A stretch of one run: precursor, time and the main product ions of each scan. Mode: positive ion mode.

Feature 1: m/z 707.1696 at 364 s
strong (>30%): 707.170
medium (5-30%): 355.071 357.067 365.133 371.100 372.103 373.099
weak (<5%): 223.066 224.069 225.066 281.037 298.081 299.073 301.064 302.058 359.074 365.087 377.077 401.282 402.302 431.083 432.097 445.129 447.121 449.108 688.484 703.547 704.545

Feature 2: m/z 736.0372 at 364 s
strong (>30%): 108.082 115.071 117.089 137.104 175.131 204.150 233.172
medium (5-30%): 87.041 99.078 115.027 157.117 159.135 166.127 169.106 176.135 195.151 251.188 262.188 291.215 291.722 292.217 403.285 405.294 425.310 426.303 541.394 542.412 657.502

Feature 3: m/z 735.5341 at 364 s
strong (>30%): 117.089 137.103 166.126 175.132 233.176 262.197 291.215
medium (5-30%): 87.040 99.076 101.093 108.083 115.072 157.122 176.132 195.147 204.150 215.164 291.721 320.237 320.740 349.757 367.273 378.279 425.305 483.347 541.393 732.505 733.501

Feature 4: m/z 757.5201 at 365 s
strong (>30%): 757.518
medium (5-30%): 754.501
weak (<5%): 87.041 137.104 186.122 243.158 247.064 273.193 282.171 302.202 331.734 337.108 340.254 360.248 387.243 389.241 391.174 401.295 418.313 511.696 612.419 707.357 728.570 738.880 748.560 753.498 755.036 755.502

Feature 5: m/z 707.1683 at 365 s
strong (>30%): 365.135 707.172
medium (5-30%): 102.068 139.116 190.903 209.013 223.056 285.024 302.202 342.780 355.076 358.070 366.136 367.127 367.323 371.113 373.079 373.102 385.275 432.094 448.120 476.351 511.063 561.276 571.955 577.516 592.456 634.988

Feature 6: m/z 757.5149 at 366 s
strong (>30%): 757.513
medium (5-30%): 175.136 753.480 754.491
weak (<5%): 101.097 115.075 157.105 186.127 187.108 264.176 300.672 316.709 337.127 337.219 338.096 341.238 389.284 441.298 449.463 505.333 544.357 621.414 677.573 706.519 737.492 755.060 755.421 755.535

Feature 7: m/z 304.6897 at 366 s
strong (>30%): 122.082 139.980 155.101 173.971 202.090 209.900 231.209 244.898 249.188 261.889 263.898 269.899 271.152 271.202 280.899 282.897 293.179
medium (5-30%): 133.096 149.007 173.097 205.122 232.013 249.222 254.897 256.891 279.914 286.069 303.128

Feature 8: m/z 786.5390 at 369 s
strong (>30%): 786.538
medium (5-30%): 110.100 111.063 195.144 270.967 277.178 301.083 313.215 338.108 365.246 366.154 380.184 448.767 459.274 479.013 502.740 513.291 526.038 603.420 617.507 712.061 715.525 730.138 783.575 784.069 784.515 784.579 784.934

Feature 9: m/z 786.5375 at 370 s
strong (>30%): 786.538
medium (5-30%): 273.703 441.289 447.985 512.805 783.513 783.603 784.202 784.549
weak (<5%): 81.024 117.086 125.092 162.904 175.120 206.139 235.171 271.740 323.876 385.815 389.254 416.773 447.262 612.910 619.402 621.430 745.487 751.674 782.006

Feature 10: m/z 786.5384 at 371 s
strong (>30%): 786.541
medium (5-30%): 117.092 783.538 784.052 784.579
weak (<5%): 81.027 108.083 127.080 137.104 174.919 181.116 228.104 233.176 331.206 337.114 338.116 375.151 389.261 397.107 505.345 548.320 613.012 684.442 731.003 768.593 784.210 784.499 784.845

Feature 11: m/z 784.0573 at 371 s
strong (>30%): 101.093 117.092 173.077 233.173 302.208 371.243 389.266 401.244 403.309 438.308 465.385 562.375 563.893 618.440 625.824 635.677 720.719 737.521 778.540 779.899 781.577 784.063
medium (5-30%): 220.019 398.275 588.547 589.863 637.252 780.535

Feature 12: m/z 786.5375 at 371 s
strong (>30%): 786.538
medium (5-30%): 784.066 784.560
weak (<5%): 111.036 149.128 157.108 177.120 179.074 186.124 233.149 243.158 266.850 302.216 365.136 403.284 430.277 563.369 607.062 679.448 700.983 743.970 763.776 777.611 783.550 783.744 783.860 784.489 784.660

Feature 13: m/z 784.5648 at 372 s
strong (>30%): 81.025 99.076 123.073 166.124 176.142 186.116 208.067 215.143 231.158 233.175 235.165 244.179 273.187 310.135 311.713 331.220 403.273 457.719 548.434 559.297 563.894 588.171 604.226 622.553 659.453 733.110 737.544 784.564

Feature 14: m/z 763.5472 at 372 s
strong (>30%): 99.077 108.081 115.073 117.088 137.104 157.123 175.133 233.175 262.195 291.216
medium (5-30%): 87.040 101.093 138.044 158.119 159.135 166.123 195.152 204.146 206.155 224.168 234.177 261.175 320.241 378.279 407.314 425.307 483.354 599.423

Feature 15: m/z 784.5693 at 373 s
strong (>30%): 117.073 117.090 186.122 215.145 244.165 264.179 273.164 302.709 313.186 346.140 349.261 360.254 365.145 367.136 377.167 403.289 405.330 447.301 553.353 563.384 575.231 621.461 699.945 725.207 741.727 750.651 775.985 784.576

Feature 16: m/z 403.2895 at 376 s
strong (>30%): 115.960 163.073 349.982 368.999 379.005
medium (5-30%): 119.963 126.953 145.049 179.977 212.920 250.906 252.229 252.909 274.936 298.974 309.833 355.830 358.739 359.159 361.142 362.817 370.840 377.999 395.947 401.262

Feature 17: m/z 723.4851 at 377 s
strong (>30%): 607.394 663.455 664.459 685.436
medium (5-30%): 99.077 495.268 496.272 497.287 551.333 552.330 608.394 664.566 665.455 686.445 723.484
weak (<5%): 175.137 233.178 279.883 323.092 381.847 383.153 476.682 607.455 609.391 647.097 662.616 689.569 703.030

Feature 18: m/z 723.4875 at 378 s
strong (>30%): 607.391 663.454 664.459
medium (5-30%): 439.201 495.262 496.273 551.329 552.325 553.347 608.391 609.396 665.459 685.438 686.436
weak (<5%): 175.133 195.151 233.178 327.076 365.134 383.132 440.200 473.936 494.354 551.507 557.351 609.435 621.996 723.482

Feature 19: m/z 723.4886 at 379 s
strong (>30%): 495.265 551.330 607.395 663.454 664.457 685.435
medium (5-30%): 439.205 496.270 552.329 608.396 609.395 665.460 686.438
weak (<5%): 175.121 251.047 327.084 332.099 363.175 383.142 440.203 466.323 481.435 495.221 497.282 664.552 666.465 687.446 704.462

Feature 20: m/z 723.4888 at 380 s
strong (>30%): 607.391 663.455 664.459
medium (5-30%): 383.139 439.204 495.268 496.269 551.330 552.332 608.396 665.460 685.435 686.435
weak (<5%): 137.100 327.083 328.080 384.149 440.218 553.329 609.390 663.326 663.574 687.447

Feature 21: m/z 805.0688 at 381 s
strong (>30%): 117.088 157.117 175.131 186.122 215.142 244.165 273.188 302.211 302.710 389.255 447.292 563.378 679.461 737.501 795.543
medium (5-30%): 157.102 159.136 244.194 264.185 331.230 331.731 371.240 445.276 448.298 505.332 621.432 680.451 802.036

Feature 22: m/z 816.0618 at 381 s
strong (>30%): 816.062
medium (5-30%): 813.076 814.549
weak (<5%): 117.087 127.072 151.086 152.089 175.127 205.135 267.009 331.218 331.738 359.163 401.259 407.278 458.395 564.369 621.413 663.443 679.448 725.736 737.505 795.556 804.575 812.596 813.584 813.843 814.089

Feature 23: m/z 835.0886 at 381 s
strong (>30%): 173.080
medium (5-30%): 80.943 81.026 99.078 172.068 186.120 197.118 206.139 215.146 233.167 244.171 273.181 302.214 313.201 331.245 360.242 447.299 505.328 563.345 622.407 651.467 663.458 680.470 727.762 737.506 738.513 797.558 805.048

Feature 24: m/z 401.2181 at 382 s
strong (>30%): 352.680
medium (5-30%): 117.956 163.075 201.144 219.000 254.924 262.048 271.099 293.975 311.938 327.141 327.985 332.818 337.148 337.991 347.002 353.181 353.671 354.690 358.000 362.691 369.005 377.998 378.992 387.018 389.713 390.702 399.308

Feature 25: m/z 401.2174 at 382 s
strong (>30%): 352.678 353.678
medium (5-30%): 111.115 115.961 124.997 133.978 163.083 244.926 247.202 251.054 264.042 292.981 312.826 339.000 352.824 354.183 367.002 368.008 369.250 374.841 378.023 379.994 381.735 387.005 390.713 399.243 399.276 399.311

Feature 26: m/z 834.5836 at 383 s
strong (>30%): 173.076
medium (5-30%): 117.088 121.095 158.994 174.084 175.135 186.117 206.139 273.185 282.185 293.698 301.207 302.210 312.944 331.227 340.740 365.121 369.239 389.251 398.265 405.145 447.296 505.339 621.409 685.053 793.511 802.368 805.579

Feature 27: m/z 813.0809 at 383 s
strong (>30%): 177.118 244.165 337.100 355.076 360.242 367.169 369.747 383.124 435.209 445.290 503.107 621.397 755.352 773.341 777.322 807.804 810.998 811.531 813.079
medium (5-30%): 241.078 278.235 344.177 371.268 407.754 503.949 681.287 691.039 786.667

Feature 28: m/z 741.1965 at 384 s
strong (>30%): 299.063 300.062 359.028 503.109
medium (5-30%): 149.039 167.051 175.135 225.042 239.095 240.097 241.097 281.050 285.010 295.105 301.066 344.979 355.069 356.073 360.034 415.033 416.047 418.040 429.090 430.084 431.077 504.107 505.106
weak (<5%): 221.080

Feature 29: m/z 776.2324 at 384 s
strong (>30%): 223.063 299.064 355.072 371.101 429.091 445.123
medium (5-30%): 207.030 214.984 225.042 227.034 281.051 285.009 297.085 310.931 356.072 356.125 357.078 359.027 360.030 372.105 373.100 374.109 446.120 503.100 504.105 519.138 663.454 773.556

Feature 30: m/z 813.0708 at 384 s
strong (>30%): 117.090 118.095 151.073 171.975 225.040 226.037 230.136 233.179 266.991 331.213 350.260 354.240 357.284 360.307 365.128 390.261 500.601 553.639 601.075 649.549 756.477 782.718 789.771 796.535 809.607 811.484 811.540 813.075

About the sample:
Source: Homo sapiens
MS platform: maXis
Clinical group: healthy
Material: feces
Title: DrugMetabolism
